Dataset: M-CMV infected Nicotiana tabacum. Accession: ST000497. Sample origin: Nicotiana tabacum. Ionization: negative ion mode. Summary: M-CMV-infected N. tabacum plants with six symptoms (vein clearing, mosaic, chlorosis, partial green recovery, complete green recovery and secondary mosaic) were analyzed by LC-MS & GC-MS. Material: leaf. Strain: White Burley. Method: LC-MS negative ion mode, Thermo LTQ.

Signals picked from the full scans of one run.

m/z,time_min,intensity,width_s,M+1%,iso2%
447.1,4.58,1.4e3,4,-,-
349.1,4.58,9.7e2,8,-,-
585.0,4.58,8.4e2,11,-,-
352.1,4.58,7.8e2,6,-,-
475.4,4.58,7.5e2,11,-,-
724.4,4.58,7.2e2,6,-,-
430.9,4.58,7.0e2,4,-,-
453.3,4.59,1.1e3,3,-,-
447.7,4.59,9.6e2,4,-,-
282.3,4.59,9.4e2,20,-,-
371.3,4.59,9.2e2,8,-,-
560.6,4.59,8.8e2,6,-,-
386.5,4.59,7.4e2,6,-,-
807.2,4.59,7.3e2,4,-,-
356.8,4.59,2.4e3,17,-,-
305.0,4.59,1.7e3,4,-,-
400.8,4.59,1.4e3,9,-,-
359.0,4.59,1.2e3,2,-,-
378.8,4.59,1.1e3,2,-,-
617.8,4.59,9.5e2,5,-,-
348.3,4.59,9.2e2,3,-,-
377.0,4.59,7.8e2,3,-,-
301.0,4.59,6.8e2,2,-,-
334.6,4.60,2.4e3,15,-,-
385.1,4.60,2.0e3,2,-,-
563.3,4.60,1.4e3,4,-,-
619.4,4.60,9.3e2,5,-,-
368.2,4.60,9.1e2,6,-,-
387.2,4.60,8.9e2,4,-,-
451.1,4.60,7.4e2,9,-,-
657.6,4.60,6.7e2,4,57,-
250.3,4.61,2.5e3,11,-,-
307.1,4.61,2.0e3,2,-,-
272.8,4.61,1.8e3,15,-,-
341.4,4.61,1.5e3,4,-,-
539.4,4.61,1.3e3,4,-,-
441.2,4.61,9.4e2,4,-,-
340.6,4.61,8.0e2,7,-,-
707.0,4.61,7.0e2,3,-,-
341.2,4.62,1.2e3,5,-,-
609.3,4.62,8.8e2,2,-,-
381.2,4.62,8.0e2,4,-,-
702.0,4.62,7.6e2,4,-,-
645.5,4.62,7.5e2,8,-,-
406.6,4.62,7.0e2,7,-,-
366.2,4.62,6.8e2,3,-,-
408.6,4.62,6.8e2,6,-,-
210.1,4.63,1.2e3,13,-,-
607.2,4.63,8.4e2,12,-,-
402.1,4.63,8.1e2,3,-,-
681.3,4.63,7.4e2,15,-,-
561.4,4.63,6.9e2,5,-,-
583.0,4.63,5.3e3,2,21,-
144.2,4.63,4.0e3,30,-,-
601.4,4.63,2.2e3,3,-,-
433.2,4.63,1.5e3,4,34,-
559.2,4.63,1.1e3,9,-,-
643.6,4.63,7.3e2,3,-,-
289.0,4.64,2.9e3,2,29,30
317.6,4.64,1.4e3,16,-,-
604.7,4.64,1.1e3,7,-,-
440.3,4.64,1.0e3,3,-,-
642.5,4.64,9.9e2,4,-,-
691.3,4.64,8.6e2,6,-,-
478.5,4.64,7.8e2,2,-,-
614.2,4.64,6.8e2,3,-,-
578.5,4.65,1.8e3,4,-,-
361.2,4.65,1.2e3,2,-,-
359.4,4.65,8.5e2,5,-,-
623.4,4.65,8.2e2,4,-,-
375.0,4.65,8.0e2,4,-,-
538.4,4.65,7.0e2,3,-,-
646.5,4.65,7.0e2,4,-,-
323.2,4.66,1.7e3,3,-,-
350.6,4.66,1.4e3,18,-,-
247.1,4.66,1.4e3,5,-,-
572.4,4.66,1.0e3,2,-,-
240.1,4.66,7.6e2,43,-,-
346.9,4.66,7.3e2,7,-,-
690.3,4.66,7.0e2,4,-,-
537.3,4.67,1.2e3,3,-,-
718.5,4.67,1.2e3,1,59,-
489.2,4.67,1.0e3,4,-,-
421.3,4.67,9.3e2,7,-,-
384.6,4.67,9.2e2,4,-,-
703.1,4.67,7.8e2,5,-,-
84.1,4.67,7.2e2,41,-,-
483.0,4.67,7.2e2,8,-,-
174.2,4.67,3.7e3,3,-,-
345.2,4.67,1.2e3,6,-,-
641.5,4.67,9.3e2,3,-,-
358.5,4.67,7.6e2,6,-,-
174.1,4.68,5.6e3,4,-,-
747.5,4.68,2.6e3,2,25,21
206.3,4.68,1.3e3,5,-,-
351.3,4.68,1.1e3,7,-,-
272.5,4.68,9.9e2,4,-,-
392.8,4.68,9.4e2,4,-,-
573.5,4.68,9.2e2,2,-,-
366.4,4.68,6.8e2,3,-,-
662.9,4.68,6.7e2,7,-,-
699.1,4.69,3.2e3,2,61,-
597.5,4.69,1.2e3,3,-,-
577.3,4.69,1.2e3,2,-,-
683.4,4.69,1.1e3,3,61,-
296.6,4.69,1.1e3,5,-,-
721.1,4.69,7.6e2,10,-,-
655.5,4.69,7.2e2,6,45,-
821.2,4.69,7.0e2,3,-,-
808.7,4.70,1.0e3,2,-,-
367.2,4.70,8.3e2,8,-,-
217.1,4.70,8.2e2,36,-,-
419.4,4.70,8.0e2,8,-,-
614.6,4.70,7.6e2,2,-,-
251.9,4.70,6.8e2,11,-,-
453.3,4.71,3.2e3,2,27,11
239.1,4.71,2.1e3,4,-,-
272.8,4.71,1.4e3,4,-,-
337.4,4.71,1.4e3,2,-,-
278.3,4.71,7.9e2,5,-,-
417.6,4.71,7.8e2,4,-,-
510.4,4.71,7.3e2,2,-,-
374.0,4.71,7.2e2,9,-,-
209.1,4.71,3.8e3,2,-,-
565.4,4.71,1.1e3,1,-,-
459.1,4.71,1.1e3,8,-,-
483.4,4.71,1.0e3,5,-,-
355.3,4.71,8.5e2,6,-,-
336.6,4.71,7.8e2,3,-,-
402.8,4.71,7.6e2,2,-,-
357.4,4.72,1.5e3,6,-,-
400.9,4.72,1.5e3,12,-,-
378.8,4.72,1.5e3,2,-,-
321.1,4.72,1.4e3,2,-,-
499.4,4.72,1.3e3,10,41,-
599.5,4.72,9.7e2,4,-,-
646.4,4.72,8.2e2,4,-,-
369.1,4.72,7.5e2,10,-,-
564.4,4.72,7.3e2,5,-,-
688.8,4.72,6.9e2,4,-,-
395.3,4.73,2.9e3,2,-,-
714.5,4.73,2.0e3,5,-,-
212.1,4.73,1.6e3,16,-,-
539.3,4.73,1.2e3,6,-,-
315.0,4.73,9.9e2,16,-,-
524.4,4.73,8.2e2,6,-,-
507.2,4.73,7.1e2,7,-,-
540.4,4.73,7.0e2,13,-,-
737.1,4.74,2.1e3,3,37,-
499.2,4.74,1.5e3,2,37,-
372.3,4.74,1.1e3,13,-,-
282.2,4.74,9.3e2,3,-,-
581.4,4.74,8.2e2,3,-,-
538.1,4.74,7.3e2,2,-,-
567.3,4.75,4.6e3,2,-,-
714.2,4.75,1.7e3,4,-,-
348.5,4.75,1.1e3,8,-,-
743.6,4.75,7.6e2,8,-,-
476.5,4.75,7.2e2,4,-,-
723.0,4.75,7.0e2,4,-,-
304.4,4.75,6.8e2,4,-,-
270.2,4.76,3.0e3,2,-,-
645.4,4.76,1.3e3,4,-,-
586.3,4.76,1.1e3,4,-,-
472.9,4.76,9.2e2,5,-,-
591.1,4.76,8.9e2,3,-,-
741.9,4.76,8.5e2,3,-,-
807.6,4.76,8.4e2,9,-,-
756.8,4.76,8.1e2,7,-,-
689.2,4.76,7.8e2,8,-,-
626.2,4.76,7.4e2,2,-,-
397.0,4.76,7.3e2,7,-,-
650.7,4.76,6.9e2,4,-,-
568.9,4.76,4.0e3,5,52,12
329.1,4.76,3.4e3,3,-,-
588.8,4.76,3.1e3,3,-,-
479.8,4.76,1.4e3,4,-,-
261.2,4.76,1.4e3,5,-,-
631.5,4.76,1.3e3,4,-,-
356.2,4.76,1.2e3,8,-,-
388.8,4.76,1.1e3,4,-,-
473.2,4.76,1.0e3,4,-,-
671.1,4.76,9.2e2,5,-,-
431.3,4.76,7.8e2,3,-,-
421.2,4.76,7.7e2,8,-,-
846.4,4.76,7.3e2,7,-,-
619.5,4.76,6.9e2,4,-,-
395.4,4.77,3.0e3,2,29,28
393.1,4.77,1.1e3,6,-,-
501.5,4.77,1.0e3,7,-,-
415.2,4.77,8.6e2,15,-,-
818.7,4.77,7.5e2,8,69,-
683.1,4.77,7.2e2,4,-,-
566.3,4.77,6.7e2,8,-,-
569.3,4.78,2.2e3,6,-,-
609.2,4.78,1.9e3,3,56,-
328.4,4.78,1.8e3,3,-,-
436.7,4.78,1.2e3,4,-,-
440.3,4.78,1.1e3,6,-,-
512.9,4.78,8.6e2,3,-,-
460.1,4.78,8.6e2,2,-,-
608.6,4.78,8.4e2,7,-,-
327.2,4.79,4.0e3,2,-,-
289.2,4.79,1.2e3,5,-,-
298.5,4.79,8.2e2,4,-,-
560.6,4.79,8.1e2,3,-,-
439.2,4.79,7.0e2,5,-,-
405.1,4.79,6.8e2,5,-,-
312.6,4.80,1.2e3,3,-,-
707.3,4.80,1.1e3,6,70,-
418.3,4.80,1.1e3,9,-,-
549.1,4.80,8.9e2,9,-,-
611.2,4.80,8.7e2,5,-,-
498.5,4.80,7.5e2,6,-,-
346.2,4.80,7.3e2,2,-,-
604.0,4.80,6.7e2,8,-,-
423.3,4.80,2.0e3,3,-,-
561.4,4.80,1.7e3,3,-,-
672.8,4.80,1.3e3,3,-,-
548.5,4.80,1.2e3,3,-,-
86.1,4.81,1.2e3,15,-,-
595.5,4.81,9.1e2,4,-,-
279.5,4.81,9.1e2,5,-,-
301.1,4.81,8.3e2,11,-,-
516.8,4.81,8.0e2,12,-,-
603.0,4.81,7.7e2,5,-,-
607.6,4.81,7.5e2,6,-,-
584.4,4.81,7.4e2,6,-,-
354.0,4.81,7.4e2,6,-,-
659.5,4.81,7.1e2,9,-,-
632.4,4.81,7.1e2,2,-,-
375.1,4.82,8.4e2,2,-,-
349.4,4.82,7.5e2,11,-,-
982.7,4.83,1.3e3,5,-,-
553.2,4.83,1.2e3,5,-,-
479.3,4.83,1.1e3,2,-,-
822.3,4.83,1.1e3,7,-,-
432.9,4.83,9.7e2,8,-,-
278.7,4.83,8.6e2,5,-,-
639.5,4.83,8.5e2,6,-,-
793.6,4.83,7.5e2,5,78,-
575.3,4.84,3.7e3,2,-,-
343.1,4.84,1.8e3,5,-,-
469.3,4.84,1.1e3,5,-,-
508.5,4.84,1.1e3,3,-,-
559.5,4.84,9.5e2,4,-,-
833.3,4.84,9.0e2,13,-,-
791.2,4.84,8.8e2,4,-,-
567.5,4.84,6.8e2,3,-,-
311.3,4.84,4.9e3,3,-,-
383.2,4.84,2.2e3,2,-,-
569.3,4.84,1.7e3,2,-,-
371.1,4.84,1.6e3,10,-,-
384.3,4.84,1.2e3,2,-,-
508.1,4.84,1.1e3,4,-,-
568.5,4.84,1.0e3,4,-,-
320.7,4.84,9.3e2,6,-,-
246.1,4.84,7.1e2,38,-,-
439.2,4.84,6.8e2,3,-,-
319.7,4.85,1.7e3,4,-,-
543.4,4.85,1.1e3,7,-,-
196.1,4.85,8.8e2,24,-,-
365.5,4.85,8.1e2,9,-,-
546.1,4.85,7.0e2,3,-,-
645.5,4.86,2.0e3,2,-,-
501.4,4.86,1.4e3,3,-,-
499.5,4.86,1.3e3,2,-,-
381.2,4.86,1.3e3,2,-,-
666.9,4.86,1.3e3,4,-,-
500.7,4.86,1.0e3,3,-,-
681.1,4.86,7.6e2,5,-,-
473.2,4.87,1.1e3,2,-,-
409.1,4.87,8.5e2,7,-,-
706.5,4.87,8.1e2,5,-,-
390.1,4.87,7.3e2,6,-,-
648.7,4.87,7.1e2,5,-,-
521.4,4.88,3.4e3,4,36,-
282.3,4.88,1.3e3,5,-,-
262.2,4.88,1.0e3,2,-,-
475.2,4.88,8.0e2,2,-,-
622.5,4.88,6.7e2,4,-,-
505.4,4.88,5.6e3,3,29,13
619.5,4.88,5.5e3,2,29,-
482.3,4.88,3.4e3,2,-,-
611.3,4.88,1.6e3,2,-,-
489.2,4.88,1.6e3,2,-,-
413.2,4.88,1.5e3,2,-,-
672.4,4.88,9.3e2,3,-,-
287.2,4.88,8.6e2,3,-,-
789.5,4.88,7.2e2,4,-,-
311.2,4.89,6.6e3,2,-,-
588.9,4.89,2.7e3,2,-,-
335.2,4.89,1.8e3,2,-,-
701.4,4.89,1.7e3,3,44,-
372.3,4.89,1.1e3,4,-,-
330.3,4.89,9.6e2,7,-,-
695.1,4.89,8.7e2,4,-,-
362.5,4.89,8.5e2,10,-,-
369.1,4.89,8.5e2,12,-,-
733.1,4.89,8.4e2,5,-,-
427.2,4.89,7.8e2,5,-,-
296.5,4.89,6.8e2,4,-,-
376.2,4.90,2.1e3,2,-,-
364.7,4.90,1.4e3,5,-,-
793.9,4.90,9.0e2,2,-,-
339.3,4.90,8.0e2,27,-,-
306.2,4.90,6.7e2,3,-,-
437.0,4.90,6.7e2,4,-,-
325.3,4.91,4.9e3,2,-,-
373.1,4.91,1.4e3,5,-,-
729.5,4.91,1.3e3,3,58,-
453.4,4.91,9.0e2,3,-,-
677.0,4.91,6.9e2,6,-,-
361.2,4.91,6.9e2,5,-,-
275.1,4.91,6.8e2,13,-,-
537.3,4.91,6.8e2,5,-,-
381.2,4.92,3.6e3,2,-,-
698.8,4.92,1.3e3,3,-,-
607.1,4.92,1.2e3,2,54,-
899.1,4.92,9.2e2,3,-,-
561.1,4.92,7.4e2,7,-,-
826.9,4.92,7.3e2,7,-,-
667.6,4.92,2.8e3,5,-,-
703.3,4.92,1.5e3,3,-,-
462.5,4.92,1.1e3,16,-,-
647.6,4.92,1.0e3,6,-,-
268.2,4.92,8.8e2,9,-,-
878.0,4.92,7.4e2,4,-,-
498.9,4.92,6.8e2,5,-,-
358.0,4.92,6.8e2,8,-,-
642.5,4.92,6.8e2,10,-,-
759.5,4.93,5.5e3,2,44,-
264.4,4.93,3.2e3,5,-,-
525.4,4.93,1.0e3,9,-,-
689.9,4.93,8.5e2,4,-,-
927.4,4.93,7.2e2,4,-,-
796.0,4.93,6.8e2,6,-,-
801.4,4.94,6.0e3,2,38,15
435.4,4.94,5.3e3,2,29,-
503.4,4.94,3.0e3,4,34,-
401.0,4.94,1.8e3,16,-,-
363.2,4.94,9.2e2,6,-,-
457.4,4.94,9.1e2,3,-,-
643.4,4.94,8.9e2,8,-,-
758.3,4.94,8.3e2,5,-,-
823.3,4.94,7.7e2,3,-,-
459.7,4.94,7.7e2,2,-,-
535.3,4.94,7.6e2,3,-,-
416.0,4.94,7.4e2,3,-,-
434.5,4.94,7.2e2,11,-,-
337.3,4.95,3.3e3,2,-,-
307.2,4.95,2.7e3,2,-,-
440.6,4.95,1.7e3,12,-,-
334.1,4.95,1.6e3,7,-,-
551.1,4.95,1.5e3,4,-,-
402.9,4.95,9.2e2,12,-,-
605.0,4.95,8.1e2,5,-,-
82.3,4.95,8.0e2,3,-,-
86.4,4.96,2.2e3,3,-,-
715.3,4.96,2.2e3,3,51,-
411.3,4.96,1.3e3,3,-,-
343.3,4.96,1.1e3,5,-,-
456.6,4.96,1.1e3,10,-,-
387.4,4.96,1.0e3,3,-,-
220.4,4.96,9.7e2,8,-,-
495.2,4.96,8.6e2,2,-,-
969.8,4.96,8.5e2,4,-,-
463.5,4.96,8.1e2,6,-,-
687.4,4.96,8.0e2,3,-,-
651.1,4.96,7.6e2,4,-,-
936.1,4.96,6.7e2,3,-,-
437.3,4.96,5.2e3,2,28,15
238.3,4.96,1.8e3,7,-,-
544.8,4.96,1.7e3,2,-,-
461.3,4.96,1.6e3,5,-,-
668.6,4.96,1.3e3,6,-,-
392.7,4.96,1.3e3,11,-,-
343.0,4.96,1.2e3,5,-,-
397.1,4.96,1.2e3,7,-,-
997.1,4.96,1.1e3,2,-,-
348.3,4.96,9.9e2,5,-,-
736.5,4.96,7.8e2,4,-,-
650.5,4.96,7.0e2,5,-,-
591.2,4.97,1.7e3,2,-,-
348.7,4.97,1.1e3,10,-,-
689.3,4.97,8.6e2,3,-,-
711.4,4.97,8.5e2,6,-,-
776.5,4.97,7.7e2,4,-,-
714.4,4.97,7.4e2,7,-,-
577.4,4.97,6.9e2,4,-,-
670.8,4.98,8.2e2,4,-,-
362.6,4.98,7.7e2,5,-,-
416.8,4.98,7.6e2,5,-,-
519.3,4.99,1.5e3,10,-,-
303.2,4.99,1.3e3,3,-,-
350.7,4.99,1.2e3,7,-,-
390.8,4.99,1.1e3,8,-,-
352.3,4.99,9.8e2,3,-,-
963.2,4.99,9.6e2,3,-,-
754.6,4.99,9.5e2,9,-,-
